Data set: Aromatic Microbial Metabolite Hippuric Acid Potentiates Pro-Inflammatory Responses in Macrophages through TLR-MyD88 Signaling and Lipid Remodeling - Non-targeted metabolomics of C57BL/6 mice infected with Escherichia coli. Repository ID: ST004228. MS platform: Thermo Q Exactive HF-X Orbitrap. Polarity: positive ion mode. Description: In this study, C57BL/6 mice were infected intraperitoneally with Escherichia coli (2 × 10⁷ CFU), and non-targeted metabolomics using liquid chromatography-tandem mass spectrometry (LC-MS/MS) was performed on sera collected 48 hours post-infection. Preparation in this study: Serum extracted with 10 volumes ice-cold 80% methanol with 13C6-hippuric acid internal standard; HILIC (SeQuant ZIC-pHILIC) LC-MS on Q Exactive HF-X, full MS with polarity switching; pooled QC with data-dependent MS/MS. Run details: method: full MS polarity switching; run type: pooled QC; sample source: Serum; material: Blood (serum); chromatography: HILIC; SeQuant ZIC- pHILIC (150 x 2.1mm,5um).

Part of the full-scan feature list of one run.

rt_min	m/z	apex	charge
9.91	271.028	8.1e5	-
9.91	653.812	4.0e5	-
9.92	171.113	6.7e6	-
9.92	212.090	6.7e5	-
9.92	278.125	6.1e5	-
9.92	735.600	4.3e5	-
9.92	308.092	4.1e5	-
9.92	190.993	3.7e5	-
9.92	248.043	3.7e5	-
9.92	735.664	3.2e5	-
9.94	262.104	5.8e6	1
9.94	234.078	2.1e6	1
9.94	128.071	6.2e5	-
9.94	253.009	3.3e5	-
9.94	231.027	3.2e5	-
9.94	284.086	3.2e5	-
9.96	161.129	2.1e6	1
9.96	64.016	4.7e5	-
9.96	123.085	3.7e5	-
9.96	692.389	3.3e5	-
9.98	735.349	3.4e5	-
10.00	399.145	7.9e5	1
10.00	315.159	4.0e5	-
10.00	164.009	3.6e5	-
10.00	504.998	2.9e5	-
10.02	203.053	3.3e6	1
10.02	244.080	5.0e5	-
10.02	449.078	4.8e5	-
10.02	220.004	3.1e5	-
10.04	314.124	3.0e6	1
10.04	142.027	2.9e6	-
10.04	164.074	2.4e6	1
10.04	130.159	1.8e6	-
10.04	221.077	3.8e5	-
10.06	102.055	1.1e6	-
10.06	212.091	5.8e5	-
10.06	97.029	3.4e5	-
10.08	483.016	3.8e6	1
10.08	370.074	1.4e6	1
10.09	469.107	6.0e5	-
10.09	298.053	4.8e5	-
10.09	692.272	3.8e5	-
10.11	116.107	5.9e5	-
10.11	580.993	4.8e5	-
10.13	59.061	4.7e6	-
10.13	198.098	1.8e6	-
10.13	212.090	7.3e5	-
10.13	425.994	4.1e5	-
10.15	194.085	7.3e6	-
10.15	201.984	1.1e6	-
10.15	416.861	8.4e5	-
10.15	152.071	3.3e5	-
10.15	110.060	3.1e5	-
10.15	198.077	2.8e5	-
10.15	205.083	2.8e5	-
10.17	141.114	2.5e6	-
10.17	143.118	1.1e6	-
10.17	126.092	7.1e5	-
10.23	438.843	2.9e5	-
10.25	109.029	6.2e5	-
10.26	135.102	6.3e6	-
10.26	336.895	9.9e5	-
10.26	358.877	4.0e5	-
10.28	156.077	2.4e6	-
10.28	256.928	7.4e5	-
10.28	278.910	4.6e5	-
10.30	172.134	2.4e6	-
10.32	147.077	5.2e6	-
10.32	276.156	2.7e6	1
10.32	250.039	3.4e5	-
10.34	195.123	1.9e6	-
10.34	110.072	5.6e5	-
10.34	165.088	3.3e5	-
10.36	194.085	6.3e6	-
10.36	368.064	3.7e5	-
10.36	283.019	3.4e5	-
10.40	176.962	1.2e6	-
10.40	243.027	5.2e5	-
10.40	261.037	3.5e5	-
10.42	428.080	4.0e5	-
10.43	59.061	5.0e6	-
10.45	61.040	2.0e6	-
10.45	193.989	2.7e5	-
10.47	353.135	1.1e6	1
10.47	316.905	3.0e5	-
10.49	290.171	4.9e5	-
10.51	194.085	6.1e6	-
10.51	59.061	4.7e6	-
10.51	176.972	2.8e6	-
10.51	405.162	1.3e6	1
10.53	291.130	1.7e6	1
10.55	334.125	3.0e5	-
10.57	337.172	1.1e6	1
10.61	194.085	6.3e6	-
10.61	217.108	3.4e6	-
10.61	177.051	8.1e5	-
10.61	134.045	3.8e5	-
10.62	198.944	3.6e5	-
10.64	142.948	6.0e5	-
10.68	59.061	4.9e6	-
10.68	147.077	3.5e6	-
10.72	277.104	3.6e6	1
10.72	242.643	3.3e6	2
10.72	283.020	1.2e6	-
10.72	278.064	8.1e5	-
10.72	127.039	7.4e5	-
10.72	375.115	4.2e5	-
10.72	261.038	4.2e5	-
10.72	243.027	3.4e5	-
10.72	207.006	3.1e5	-
10.74	225.016	9.0e5	-
10.74	243.073	3.0e5	-
10.74	709.935	2.9e5	-
10.76	194.085	6.1e6	-
10.76	118.087	5.9e6	-
10.78	171.113	5.8e6	-
10.78	205.119	8.8e5	-
10.81	521.273	8.7e5	-
10.81	238.039	3.6e5	-
10.81	276.931	2.8e5	-
10.81	263.088	2.7e5	-
10.83	521.022	9.7e5	2
10.83	305.098	5.8e5	-
10.83	220.936	3.0e5	-
10.87	176.972	4.9e6	-
10.89	187.001	7.1e5	-
10.89	156.991	6.7e5	-
10.89	192.051	4.2e5	-
10.91	194.085	6.3e6	-
10.91	76.076	4.8e5	-
10.93	613.160	4.1e6	1
10.93	669.080	2.0e6	1
10.93	212.090	5.7e5	-
10.93	308.082	5.7e5	2
10.93	315.159	4.0e5	-
10.93	635.142	3.0e5	-
10.95	335.043	7.8e5	2
10.95	336.041	3.0e5	-
10.97	276.156	3.1e6	1
10.97	740.948	4.8e5	-
10.97	741.138	3.9e5	-
10.97	556.139	3.7e5	-
10.98	304.162	4.5e6	1
10.98	198.954	2.9e6	-
10.98	147.077	2.3e6	-
10.98	212.090	7.4e5	-
10.98	254.949	4.4e5	-
11.00	152.585	7.9e5	-
11.00	278.573	7.6e5	2
11.00	320.109	3.1e5	-
11.02	59.061	5.0e6	1
11.02	172.134	2.6e6	-
11.02	212.091	8.5e5	-
11.02	714.644	3.7e5	-
11.04	176.966	5.3e5	-
11.06	141.114	2.1e6	-
11.06	370.099	4.1e5	-
11.08	280.994	2.1e6	-
11.08	192.033	3.7e5	-
11.08	415.932	3.1e5	-
11.10	257.978	5.1e5	-
11.10	230.991	2.8e5	-
11.12	139.003	2.5e6	-
11.12	215.017	1.8e6	1
11.12	147.029	1.4e6	-
11.12	111.008	1.1e6	-
11.12	176.967	9.6e5	-
11.12	196.002	7.1e5	-
11.12	290.979	5.5e5	-
11.12	52.515	3.0e5	-
11.12	296.098	2.7e5	-
11.13	129.019	3.0e6	1
11.13	289.981	2.8e6	1
11.13	193.035	1.3e6	-
11.13	175.024	6.5e5	-
11.13	256.031	5.6e5	-
11.13	249.072	5.3e5	-
11.13	297.057	5.1e5	-
11.13	374.905	4.3e5	-
11.13	157.989	3.6e5	-
11.13	176.990	3.6e5	-
11.13	265.981	3.3e5	-
11.13	726.833	3.2e5	-
11.13	280.264	3.2e5	-
11.15	217.998	5.4e6	-
11.15	331.008	1.7e6	1
11.15	307.007	8.5e5	-
11.15	550.869	6.6e5	-
11.15	157.014	6.6e5	-
11.15	584.820	6.3e5	-
11.15	424.918	6.3e5	-
11.15	408.855	4.5e5	-
11.15	95.997	3.5e5	-
11.15	332.005	3.3e5	-
11.15	714.560	3.2e5	-
11.15	309.003	3.2e5	-
11.15	449.882	2.9e5	-
11.17	195.002	6.3e5	-
11.17	194.003	5.0e5	-
11.19	59.061	5.8e6	-
